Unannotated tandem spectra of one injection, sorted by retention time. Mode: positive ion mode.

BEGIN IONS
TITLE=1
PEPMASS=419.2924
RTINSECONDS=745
132.9843 333
150.9292 364
163.0798 341
179.1072 333
197.9609 341
207.1422 333
209.1165 372
214.0147 395
216.9246 457
218.9285 426
225.1147 356
237.1142 349
281.0943 341
283.1269 333
284.9819 349
287.1498 349
331.2474 341
331.3027 349
357.2326 325
359.1823 620
375.2518 349
401.2216 341
401.2854 325
402.2748 527
403.2455 364
417.2474 999
417.3073 945
417.3695 643
END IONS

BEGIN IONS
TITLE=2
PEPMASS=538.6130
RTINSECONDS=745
111.1167 229
133.0968 229
151.0368 275
158.9674 402
190.9696 301
200.9574 408
242.2878 240
256.2650 560
257.2695 235
268.2960 240
282.3196 336
296.3318 235
315.1964 255
337.1418 301
393.2483 250
398.1458 235
403.3174 235
437.2259 240
481.3132 260
495.2633 556
496.2776 331
496.3184 235
535.3413 622
535.4006 301
535.5707 346
536.3359 392
536.5752 999
536.6057 713
END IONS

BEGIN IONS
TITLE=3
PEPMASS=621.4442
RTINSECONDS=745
124.1236 338
125.1369 370
158.9330 330
181.0435 393
213.1247 330
226.9459 464
251.0936 370
258.1440 330
265.0976 441
265.1430 425
271.0873 330
291.1468 409
293.2051 330
338.9972 338
350.1992 346
375.2836 354
417.4247 354
433.2190 330
458.3548 338
462.3006 346
489.4037 362
502.4474 378
553.4542 346
618.5974 354
619.3003 338
619.3693 999
619.4053 818
619.4766 393
END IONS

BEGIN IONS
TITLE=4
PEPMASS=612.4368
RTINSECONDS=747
117.0902 342
195.1006 309
200.9598 322
215.1514 309
226.9464 999
251.1279 355
282.3154 375
284.9074 469
297.0752 302
297.1609 302
319.2156 309
335.2216 422
336.9292 295
361.2686 436
379.2406 295
379.9114 302
380.7498 315
402.8211 302
430.9138 382
497.4310 375
497.5598 329
531.9099 295
545.4655 322
547.5011 295
590.7350 322
609.3453 463
609.4181 530
609.5404 309
END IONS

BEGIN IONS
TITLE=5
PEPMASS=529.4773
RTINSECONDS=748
90.9726 511
94.9001 500
97.0998 511
177.0114 545
203.0277 636
226.9585 511
230.1441 500
255.2959 659
262.1081 556
319.2264 817
327.0438 522
333.2204 500
342.1592 568
351.1640 545
427.2199 545
431.3024 511
442.8910 522
443.3309 556
459.4200 579
461.3495 556
464.3268 522
471.3931 659
491.2756 556
526.6055 670
527.2966 636
527.3492 727
527.4255 999
527.5947 875
END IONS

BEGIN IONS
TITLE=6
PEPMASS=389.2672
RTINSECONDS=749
109.1013 739
140.9828 588
161.1335 547
176.0649 643
191.0643 712
203.1045 643
215.1313 766
223.0647 698
249.1451 657
251.1124 575
256.1523 561
263.1587 575
277.2532 684
287.1463 561
296.1570 533
303.2237 561
317.2026 588
323.1791 602
329.1748 670
329.2579 602
331.2581 657
332.1861 616
333.2644 547
342.2626 725
347.2108 588
357.2514 684
387.2340 999
387.3186 547
END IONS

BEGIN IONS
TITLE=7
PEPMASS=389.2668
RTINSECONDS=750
113.0617 381
123.0417 436
131.9581 372
149.0596 472
173.0541 409
175.0392 409
193.0759 490
211.0928 390
221.8551 427
229.0287 436
251.1191 381
278.1423 409
282.8056 418
287.1432 418
301.1377 390
313.1739 381
319.2203 418
329.1912 527
331.1837 400
331.2130 463
331.2592 381
333.1628 608
334.1996 490
341.2033 790
371.2224 463
387.1768 636
387.2319 999
387.2867 527
END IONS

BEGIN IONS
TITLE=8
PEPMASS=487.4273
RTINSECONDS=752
133.0943 372
158.9623 490
165.0477 340
193.0835 287
205.0862 294
214.0186 287
217.0504 333
217.1384 300
226.9468 686
311.3000 294
315.1042 353
317.1638 294
317.2453 340
321.1687 340
331.2291 287
331.2651 366
333.1915 287
359.2461 287
383.2670 300
391.1981 287
417.2643 300
431.1910 509
441.3594 353
455.4316 385
456.2645 320
485.2330 398
485.3504 660
485.4031 999
END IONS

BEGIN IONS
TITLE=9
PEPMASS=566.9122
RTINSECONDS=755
148.0387 47
158.9636 176
161.0154 45
210.0796 51
219.0705 49
226.9516 999
227.9562 72
234.1573 48
262.1577 51
268.3072 53
277.2542 46
282.3205 105
283.3148 83
295.0972 49
313.2006 47
323.0551 48
379.2076 52
407.2093 54
448.8989 45
483.3780 46
503.3997 47
520.5843 65
563.3747 113
564.3876 155
564.4277 74
564.6094 57
564.8426 51
565.3540 93
END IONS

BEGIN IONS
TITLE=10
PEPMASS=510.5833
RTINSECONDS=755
90.9806 85
139.1132 85
158.9636 83
200.9382 82
209.1286 90
226.9527 80
230.9340 90
247.1707 87
254.2799 389
261.1853 160
288.3155 93
307.1120 82
313.2393 92
319.2245 90
321.1761 82
340.3518 88
347.2752 80
356.3993 83
380.4256 88
392.7879 92
411.2880 102
443.3000 85
447.3787 80
448.2666 85
507.3260 165
508.3335 330
508.5516 435
508.5840 999
END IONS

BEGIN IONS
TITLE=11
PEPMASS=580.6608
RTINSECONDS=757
121.0649 246
158.9656 417
175.0303 206
177.0885 229
223.1303 246
226.9541 672
242.9223 390
254.2822 999
255.2856 529
258.2752 202
268.2937 246
282.3152 874
298.3086 206
310.9156 215
317.2315 233
320.9647 246
331.2873 215
392.2661 224
465.0135 229
487.3404 211
492.5451 251
493.5360 233
493.5720 327
518.9996 246
563.5989 269
577.3447 466
578.3690 322
578.5272 211
END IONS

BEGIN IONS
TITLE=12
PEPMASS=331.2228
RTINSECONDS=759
94.0353 723
107.0857 723
113.0213 689
119.0822 568
123.0790 655
132.9864 534
137.0613 672
147.1168 706
179.0669 672
183.0950 775
184.1199 620
191.1013 655
193.0847 517
196.9984 655
198.2295 792
201.0925 775
213.1156 551
217.1147 517
229.1006 655
230.0958 672
240.2623 672
262.1113 758
263.1176 568
275.1524 999
275.1788 861
287.1662 655
310.9944 603
329.1708 861
END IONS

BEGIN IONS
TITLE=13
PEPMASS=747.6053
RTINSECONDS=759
158.9645 320
159.9707 276
195.1423 264
216.9213 465
226.9524 427
239.0884 352
253.9746 270
263.0789 270
279.1285 308
291.2244 352
316.0339 276
362.9263 433
365.2823 289
439.2126 270
461.2306 301
498.8838 283
508.5762 270
591.2335 295
633.4245 308
679.4540 276
685.6080 320
743.6005 276
744.6039 452
744.6464 320
744.7087 389
745.4232 396
745.5595 999
745.6446 339
END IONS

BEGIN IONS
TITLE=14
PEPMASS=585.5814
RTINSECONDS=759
123.0790 173
158.9630 290
174.9398 193
226.9479 645
242.9264 310
243.9357 605
254.2839 222
273.0994 262
301.1716 197
335.1306 189
354.1017 189
418.3597 189
419.2151 222
426.3071 177
447.3167 206
499.3640 218
526.3016 185
526.3930 177
527.3341 379
527.4301 189
528.4774 181
529.4570 270
545.4075 193
547.8738 177
554.3639 210
582.4631 181
583.3817 343
583.5406 999
END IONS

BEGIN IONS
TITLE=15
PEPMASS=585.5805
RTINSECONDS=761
136.0477 274
158.9609 268
177.0650 280
179.1128 317
204.1245 305
226.9531 749
238.1115 335
249.1945 286
275.1732 286
291.1847 286
321.2469 274
322.1716 372
323.2156 280
325.0682 317
333.1815 280
335.1864 286
428.3864 317
446.3212 317
451.2622 323
499.4680 457
515.4064 396
553.3634 396
582.3666 396
582.8927 274
583.3191 341
583.3867 402
583.5428 999
583.9001 932
END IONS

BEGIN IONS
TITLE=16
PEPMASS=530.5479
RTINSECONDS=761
123.0618 551
133.0763 628
159.1190 538
182.0925 602
190.9892 653
210.9976 679
226.9479 563
248.1288 538
251.1225 563
263.0475 640
276.1745 640
291.1535 538
300.2476 538
323.1655 563
329.1661 704
361.2964 551
389.2294 538
391.1520 538
412.1840 730
416.2469 602
421.2811 602
431.3203 756
460.3520 551
463.2990 563
473.2481 730
495.7828 653
527.4431 999
528.4623 947
END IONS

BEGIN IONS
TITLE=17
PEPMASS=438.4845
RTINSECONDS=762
108.0560 435
111.0411 435
121.9709 467
130.1578 446
137.0591 435
137.1366 446
143.1106 554
181.0916 446
181.8638 435
186.1831 999
205.0748 467
243.7738 435
245.0838 489
300.1503 608
301.1062 478
302.1674 565
309.1616 793
309.2071 467
312.2595 543
369.1996 489
369.2914 489
371.1680 478
383.1619 435
385.3389 456
406.2602 446
413.4081 446
435.3339 576
436.4462 500
END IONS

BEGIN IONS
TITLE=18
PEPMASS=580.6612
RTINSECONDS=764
123.0799 278
125.0230 278
158.9632 449
226.9490 800
235.0583 409
242.9205 534
254.2834 999
255.2903 346
261.1452 284
268.3050 431
277.2128 301
279.0184 290
282.3135 641
283.3157 363
303.0809 284
347.2657 295
402.3016 290
492.5488 624
493.5582 352
511.4129 431
515.2414 295
520.5736 818
523.5923 290
544.2872 312
561.7120 318
562.5949 437
577.4704 295
578.3457 465
END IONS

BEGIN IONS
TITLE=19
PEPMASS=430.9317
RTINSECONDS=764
90.9762 153
109.1011 107
158.9617 999
159.9688 129
181.0405 129
223.0971 110
225.1113 112
226.9498 410
227.9541 114
239.0545 107
251.0932 107
251.1296 112
255.1192 162
261.1486 131
264.1614 105
289.1435 136
293.2523 117
295.1572 110
315.1476 215
361.2860 112
361.8590 124
365.2593 124
371.2865 114
373.3258 114
415.2688 143
429.2257 141
429.2867 181
429.3145 272
END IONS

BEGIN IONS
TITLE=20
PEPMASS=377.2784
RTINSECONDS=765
111.0053 422
111.0871 474
136.0565 618
152.1024 484
162.9270 391
172.1020 412
173.0170 443
174.1210 433
179.0695 536
197.1101 361
207.0947 598
219.0989 474
219.1334 464
233.1977 371
235.1303 453
236.1614 391
239.8553 361
242.0395 556
248.1655 391
265.1165 361
310.1770 381
313.1461 381
317.1689 999
319.1765 433
320.1872 422
347.1743 412
375.1663 628
375.2392 639
END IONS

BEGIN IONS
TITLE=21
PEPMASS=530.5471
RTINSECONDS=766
103.0422 623
109.1010 584
123.0899 623
125.1076 636
138.1304 662
179.0747 740
192.9379 571
213.0165 597
222.9572 649
226.9557 999
245.0459 662
259.1195 610
261.2191 662
273.1879 571
319.2153 597
320.1548 584
347.2582 571
374.3221 636
377.2042 740
397.2436 636
401.2922 597
430.3351 623
443.3532 623
470.3604 610
472.3241 792
475.3742 713
512.3990 584
528.8062 610
END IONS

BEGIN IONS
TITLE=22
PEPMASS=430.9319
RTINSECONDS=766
90.9732 135
111.0786 114
116.0479 109
127.1102 145
137.0938 130
158.9629 999
181.0778 122
203.0955 112
226.9498 315
231.1685 165
261.1496 130
263.1237 127
265.0968 130
268.1322 145
294.1490 117
305.1982 112
321.1349 125
333.1764 114
357.2430 147
370.1978 122
371.2900 135
374.2797 125
413.2119 112
429.2427 168
429.2565 160
429.2939 198
429.3047 160
429.3216 231
END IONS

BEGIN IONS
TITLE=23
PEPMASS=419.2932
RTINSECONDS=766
125.0986 556
149.0567 505
158.9726 515
161.0977 463
164.0822 463
177.0906 515
179.0701 577
189.0951 536
193.0786 546
222.2831 495
235.1162 474
236.1336 515
247.1629 463
260.9393 463
261.1065 536
263.1674 474
293.1409 659
298.0500 495
301.0641 515
301.1643 505
302.1772 474
315.1955 443
331.3008 443
332.3123 608
359.2650 474
417.2102 783
417.2408 896
417.2819 999
END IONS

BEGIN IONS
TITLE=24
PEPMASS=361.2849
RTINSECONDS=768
90.9761 193
111.0763 321
123.0411 228
123.0786 205
125.0917 275
147.1091 240
153.0534 269
158.9614 999
205.1425 222
206.1900 216
209.0694 240
219.1071 205
226.9511 362
263.0942 181
273.1150 181
291.1590 240
293.1253 205
295.1017 169
301.1327 240
305.2137 193
315.0712 175
316.2700 245
317.2406 175
319.2716 210
358.3304 187
359.2085 432
359.2567 205
359.3069 175
END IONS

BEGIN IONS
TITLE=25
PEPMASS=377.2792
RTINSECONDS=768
107.9604 324
107.9811 316
122.1090 359
123.0395 393
123.1174 435
128.9499 410
137.0539 444
171.9735 384
181.0882 410
181.1203 316
192.0787 376
242.0915 359
245.0704 316
249.1063 333
253.1403 418
261.1060 367
263.1136 333
275.1219 384
275.1978 341
313.1664 384
315.1984 333
317.1662 384
321.2056 444
331.1516 401
375.2324 760
375.2441 999
375.3144 410
375.3811 529
END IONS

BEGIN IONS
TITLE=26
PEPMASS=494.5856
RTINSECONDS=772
113.0652 500
125.1428 480
133.1006 460
136.1257 539
137.1167 480
144.1379 431
158.9640 970
203.0240 490
230.0737 470
242.2798 431
249.1343 441
253.2477 549
280.1158 490
282.3120 813
299.0774 431
305.7226 627
358.0890 500
368.1355 441
374.3326 451
407.2056 676
427.3045 940
431.5280 421
473.3182 470
478.5239 686
491.3067 999
492.2738 823
492.3292 950
492.7790 431
END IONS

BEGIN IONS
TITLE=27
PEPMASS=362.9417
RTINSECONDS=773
123.0429 93
149.1299 91
158.9635 733
163.0721 130
177.0858 93
179.0991 89
190.1206 97
193.0797 89
193.1209 91
207.0864 91
209.0818 153
226.9528 391
233.1099 117
237.1047 116
249.1795 134
251.0778 104
263.1599 93
267.1235 93
293.1592 101
301.2152 117
303.1557 209
305.2058 119
307.2155 95
317.2071 89
361.1581 138
361.1982 380
361.2274 556
361.2712 999
END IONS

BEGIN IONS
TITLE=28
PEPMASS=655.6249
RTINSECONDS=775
135.0066 326
158.9681 347
159.0616 427
190.1681 297
226.9549 999
235.1362 369
244.9293 362
259.2271 427
269.1290 326
270.9907 340
279.1301 427
286.3084 333
287.3129 340
301.1595 384
303.1142 333
305.1809 362
306.9414 326
307.1786 333
319.2353 318
352.1962 311
361.2809 500
375.1801 326
389.2443 420
434.8960 355
443.4088 355
499.2290 376
588.5089 311
653.5842 564
END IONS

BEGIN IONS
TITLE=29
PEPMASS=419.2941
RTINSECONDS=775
90.9769 317
123.0400 261
123.1084 298
130.1585 254
158.9645 577
169.0460 279
177.0892 317
193.0831 279
221.1170 254
223.1019 248
226.9499 273
235.1423 248
247.1740 279
255.0970 298
265.2056 273
266.1627 292
281.1822 347
313.1761 273
319.2282 254
345.2089 267
349.1756 279
359.2704 254
361.2481 267
362.2345 279
417.2480 813
417.3073 999
417.3583 285
417.4426 273
END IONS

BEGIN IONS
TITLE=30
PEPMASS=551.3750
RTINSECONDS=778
193.0822 340
193.1292 369
226.9519 326
239.2302 333
248.1376 347
254.2813 731
263.1211 666
282.1998 449
282.3193 333
346.2398 355
366.1985 333
381.0455 427
438.4709 384
449.2346 347
451.3844 362
461.2695 340
462.2832 355
464.5179 535
465.5112 376
481.2740 514
489.2752 398
492.5497 731
508.5396 999
510.5996 376
532.3375 376
548.3420 470
549.3510 630
549.8328 550
END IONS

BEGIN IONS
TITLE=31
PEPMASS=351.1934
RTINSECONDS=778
119.0867 348
137.0545 202
138.0699 367
158.9566 403
160.1295 358
207.8748 339
209.9461 330
215.9786 220
217.0036 394
217.0857 266
221.1189 275
233.1099 284
235.1381 422
252.1669 412
253.9019 192
265.1396 293
274.1500 358
275.1758 284
281.1442 358
291.1534 284
293.1265 632
294.1770 293
295.1576 348
305.2059 247
308.7804 202
349.1784 999
349.2249 669
349.2685 339
END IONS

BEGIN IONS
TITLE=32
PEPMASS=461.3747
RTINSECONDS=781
165.0916 216
166.0340 230
175.9516 221
177.1364 202
191.0980 216
195.0984 202
205.1580 202
205.1950 226
226.9583 202
235.1355 211
251.1211 202
265.1206 211
289.2180 245
321.1434 207
333.2693 216
335.1899 331
337.1721 235
373.8771 221
391.2502 355
403.3099 336
408.9696 245
444.3553 216
454.2484 216
459.1996 226
459.2334 288
459.2631 370
459.3502 999
459.4176 327
END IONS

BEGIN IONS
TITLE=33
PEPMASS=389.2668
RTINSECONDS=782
132.8441 415
134.0950 415
164.1513 494
177.0935 504
179.0664 425
186.9965 643
221.1128 435
223.1120 484
232.2019 405
251.1235 445
257.1181 465
261.1326 504
263.1563 563
274.1892 484
277.1426 820
301.1232 405
331.1836 425
331.2091 613
331.2686 514
333.1672 692
333.2022 405
334.2639 445
347.2364 405
349.1937 415
369.2147 484
375.3398 524
387.1999 653
387.2358 999
END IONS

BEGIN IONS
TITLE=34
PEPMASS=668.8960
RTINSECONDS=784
95.9575 248
151.1462 378
158.9620 302
161.1101 356
163.1248 281
186.1233 254
211.0917 221
226.9497 999
265.9559 292
325.0538 238
351.2413 221
359.2202 265
362.9290 491
397.0804 383
400.9129 227
430.9064 378
530.5185 243
538.5760 254
587.3231 221
599.4097 211
601.3116 243
610.3895 211
634.8745 443
665.5163 227
666.4146 297
666.6062 221
666.7032 254
667.1273 248
END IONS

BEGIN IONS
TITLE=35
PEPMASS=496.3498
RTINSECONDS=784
90.9761 45
158.9641 185
217.1201 41
218.9157 39
221.0766 38
226.8850 45
226.9497 999
227.9584 70
243.9470 49
251.1304 39
253.1024 44
282.1352 38
288.0227 39
296.1181 38
313.0784 42
314.1429 43
387.8225 43
423.2335 40
428.3301 40
431.3530 52
445.2930 52
446.8273 39
457.1221 73
473.5180 42
493.2437 52
494.0264 45
494.3203 57
494.5652 603
END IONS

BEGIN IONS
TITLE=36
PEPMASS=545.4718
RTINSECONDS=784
123.0544 480
134.9996 770
140.9563 480
216.9207 699
226.9541 570
235.1433 500
250.1504 480
261.1833 450
266.2805 470
277.1428 450
279.1776 470
291.1931 450
307.1620 450
373.2287 490
377.2663 450
429.2575 440
433.2916 460
434.8923 560
457.2583 640
458.4544 460
485.3235 440
500.4529 470
528.4152 460
542.8181 490
543.3937 999
543.4394 979
543.5051 979
545.4722 600
END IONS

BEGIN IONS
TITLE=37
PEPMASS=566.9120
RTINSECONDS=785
147.0009 40
158.9619 350
162.1023 41
162.9930 33
163.0845 39
173.0772 37
176.9716 33
200.0691 37
226.2115 35
226.9505 999
227.9584 51
270.9131 34
282.3089 86
331.2249 34
362.9283 50
391.2410 33
429.2914 34
435.2669 33
501.4385 34
510.3155 35
510.5648 58
527.3338 40
530.5259 43
534.7917 39
563.3807 101
564.3720 89
565.3329 76
565.3745 40
END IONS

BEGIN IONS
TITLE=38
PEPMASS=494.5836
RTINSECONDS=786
123.0370 102
126.1159 132
137.0566 118
142.0101 106
151.1123 102
156.1323 106
158.9629 858
158.9853 132
191.0270 109
201.8608 104
207.0918 130
226.9495 999
230.9207 111
253.0871 111
281.1809 97
289.9012 102
290.1893 99
293.1363 97
294.9312 97
308.1507 120
319.1551 125
333.1985 116
359.1742 141
362.9198 104
369.8765 113
376.2927 99
432.2741 111
492.2941 150
END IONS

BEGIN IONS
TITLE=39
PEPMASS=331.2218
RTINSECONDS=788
138.1264 688
238.1207 777
240.2631 999
247.1702 799
268.2572 888
311.7926 533
317.1327 866
329.1973 821
END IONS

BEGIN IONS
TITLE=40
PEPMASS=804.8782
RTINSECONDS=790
158.9632 276
174.9390 116
226.9532 999
227.9621 109
228.9609 111
237.1585 118
242.9238 165
362.9281 407
362.9761 109
365.1483 109
365.2168 153
378.9027 178
383.1686 123
430.9158 454
431.9123 131
498.3323 121
498.9039 183
500.9127 145
523.5972 183
566.8948 187
599.1824 121
634.8873 118
635.8914 141
737.5111 197
738.4222 113
770.8553 212
771.8643 133
802.3079 111
END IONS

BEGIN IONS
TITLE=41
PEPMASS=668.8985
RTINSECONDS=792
121.0937 237
158.9649 355
161.1214 232
163.1005 232
163.1336 221
186.1219 319
214.1376 227
226.9500 999
235.1145 268
241.0013 237
243.1846 242
253.8394 258
258.9043 232
294.9386 232
362.9201 484
378.9018 556
387.2298 247
395.1264 242
414.7503 268
430.9096 402
449.2657 227
470.9911 247
494.9240 263
530.5270 355
531.5544 232
559.5050 232
635.8856 252
665.5012 314
END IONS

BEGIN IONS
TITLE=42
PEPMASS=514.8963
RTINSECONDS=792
106.9523 168
115.0793 172
175.9334 148
226.9503 463
242.9261 999
258.1128 158
289.1372 151
301.1798 155
310.8940 148
312.0475 144
323.1265 158
333.1674 175
333.2691 144
345.1974 144
346.3780 155
347.1490 151
353.2237 179
381.1750 179
381.7971 151
407.0685 151
413.2640 144
426.8038 144
448.1948 155
451.2510 213
460.3696 189
471.7863 151
513.2911 213
513.3740 206
END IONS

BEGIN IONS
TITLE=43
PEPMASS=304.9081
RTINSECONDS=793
62.9003 310
70.9633 207
109.0972 186
129.0885 269
142.9965 276
144.9788 255
153.0443 344
161.1387 393
163.0722 276
166.0903 227
170.9554 227
176.1126 207
179.1339 462
191.0687 248
194.7870 158
195.0343 158
201.2397 131
203.1103 276
205.1321 262
212.2419 379
219.8572 241
244.1410 269
245.0935 145
245.1839 248
250.8983 207
283.0768 158
303.1153 324
303.1786 999
END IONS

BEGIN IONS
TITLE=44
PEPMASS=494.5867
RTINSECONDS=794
90.9728 284
96.0184 354
158.9618 999
172.1154 384
176.0016 330
220.9330 868
238.9473 307
242.2755 330
242.9222 338
288.9252 753
300.1197 292
307.1442 284
309.1306 292
336.8058 307
337.2662 300
352.8152 277
375.2096 330
378.2460 300
389.2368 292
391.2026 354
392.2150 300
430.4563 307
435.2280 292
437.2219 292
437.2719 392
438.4130 338
456.2695 292
457.2393 315
END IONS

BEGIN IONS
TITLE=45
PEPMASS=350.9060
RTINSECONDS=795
93.9949 376
113.0594 464
123.0526 368
125.0966 304
166.1567 320
210.0873 384
216.9537 336
217.0856 320
232.9254 536
235.0922 368
236.9084 623
240.8985 416
250.9451 296
254.9463 344
262.9402 328
282.9100 304
284.8640 344
288.8789 320
289.1395 312
291.1125 336
300.7401 352
306.9015 312
317.8589 344
319.0025 304
341.1219 431
349.1954 999
349.2386 599
349.3464 471
END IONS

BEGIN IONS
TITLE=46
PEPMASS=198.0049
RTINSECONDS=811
96.9371 404
106.9889 234
116.9762 305
120.9525 531
122.9457 340
127.9556 482
138.9585 574
139.9613 340
140.9559 276
149.1007 227
153.0219 305
155.9708 113
156.9684 999
157.0041 305
158.9688 489
159.0809 177
169.0736 248
170.1130 333
171.9272 262
174.9762 638
176.9775 326
192.9991 248
END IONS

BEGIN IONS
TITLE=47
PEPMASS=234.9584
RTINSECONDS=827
113.9605 240
136.9191 342
140.9495 333
141.9721 296
154.9259 305
161.9545 999
163.9090 314
164.9446 444
164.9660 407
167.0865 296
172.9384 407
183.9103 361
184.9850 407
187.9829 435
189.8788 389
195.9113 268
199.9283 342
200.1310 130
200.9371 444
208.9548 324
210.9245 333
212.9673 324
213.9308 416
213.9618 342
216.9505 314
220.9232 333
END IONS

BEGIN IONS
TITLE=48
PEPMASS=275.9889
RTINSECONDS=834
97.9549 310
116.9311 325
116.9699 303
118.9434 371
122.9821 416
134.0191 333
149.9015 272
162.0342 454
163.9068 280
165.8987 545
168.9315 386
178.9207 348
180.9177 333
186.9345 295
195.9080 272
198.9294 522
200.9460 318
212.9213 386
213.9215 310
215.9583 257
216.9412 333
234.9530 999
236.9393 340
237.7703 265
237.9238 325
252.9611 265
260.8597 310
268.9255 333
END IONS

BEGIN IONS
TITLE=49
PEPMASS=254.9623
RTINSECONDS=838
117.9578 333
120.9466 252
123.9647 266
128.0615 311
149.9111 215
153.0516 222
157.9733 215
158.9254 318
158.9831 252
161.9531 444
165.8952 296
166.9325 377
166.9608 392
167.9151 318
176.9216 252
177.9112 370
183.9500 333
184.9068 252
194.9090 237
195.9079 237
198.9313 340
200.9234 385
216.9266 385
218.9431 266
234.9551 999
235.9385 303
238.9164 459
252.9419 252
END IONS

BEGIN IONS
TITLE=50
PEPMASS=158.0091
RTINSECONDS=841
97.9568 408
106.9580 322
106.9889 283
115.9645 296
116.9310 342
116.9736 730
118.9389 348
124.9737 999
131.9716 230
133.9774 289
139.0069 210
141.9604 217
142.9796 315
END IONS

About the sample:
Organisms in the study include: Acropora, Porites
Instrument: maXis
Preparation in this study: Tissue discs extracted in 70% methanol/30% water; Bruker maXis qTOF, water-acetonitrile gradient with 0.1% formic acid, 0.5 ml/min, positive mode data-dependent MS/MS.
Setting: Starbuck island
Extract: 70% methanol
Material: coral or algae tissue disc
Method: maXis qTOF positive mode
Transect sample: A
Dataset: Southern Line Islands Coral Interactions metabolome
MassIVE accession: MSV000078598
